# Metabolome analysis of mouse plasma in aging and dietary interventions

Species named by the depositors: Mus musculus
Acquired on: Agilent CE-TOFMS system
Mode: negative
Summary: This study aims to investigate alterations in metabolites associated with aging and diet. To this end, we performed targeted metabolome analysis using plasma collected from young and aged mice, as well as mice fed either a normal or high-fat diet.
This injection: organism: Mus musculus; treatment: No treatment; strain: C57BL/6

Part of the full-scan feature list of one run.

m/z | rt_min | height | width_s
72.997 | 9.99 | 1.4e3 | 3
60.401 | 10.00 | 4.4e3 | 5
61.728 | 10.02 | 1.5e3 | 5
77.996 | 10.03 | 4.6e3 | 249
120.511 | 10.03 | 3.9e3 | 5
666.025 | 10.03 | 1.5e3 | 78
91.004 | 10.04 | 5.1e3 | 79
61.112 | 10.04 | 2.7e3 | 7
152.064 | 10.04 | 1.8e3 | 7
61.801 | 10.04 | 1.4e3 | 6
120.856 | 10.05 | 2.7e3 | 6
144.991 | 10.05 | 2.3e3 | 5
62.028 | 10.07 | 2.5e3 | 5
150.044 | 10.08 | 1.5e3 | 6
60.166 | 10.09 | 6.9e3 | 20
60.917 | 10.09 | 2.5e3 | 6
118.964 | 10.09 | 1.8e3 | 7
60.460 | 10.10 | 4.2e3 | 7
58.820 | 10.10 | 4.2e3 | 7
118.628 | 10.12 | 1.7e3 | 7
60.256 | 10.13 | 6.0e3 | 5
61.153 | 10.13 | 2.6e3 | 6
60.954 | 10.13 | 2.4e3 | 7
61.208 | 10.13 | 2.2e3 | 7
118.933 | 10.13 | 1.7e3 | 7
118.876 | 10.13 | 1.6e3 | 6
60.428 | 10.14 | 4.5e3 | 6
58.901 | 10.14 | 4.0e3 | 5
60.690 | 10.14 | 3.1e3 | 5
120.958 | 10.14 | 2.3e3 | 9
58.941 | 10.15 | 4.6e3 | 7
60.654 | 10.15 | 3.6e3 | 12
121.586 | 10.15 | 1.6e3 | 11
60.184 | 10.16 | 6.8e3 | 18
61.144 | 10.16 | 2.5e3 | 5
61.856 | 10.16 | 1.4e3 | 7
60.148 | 10.17 | 7.0e3 | 3
118.882 | 10.17 | 1.6e3 | 13
210.009 | 10.18 | 1.0e4 | 5
120.173 | 10.18 | 7.0e3 | 5
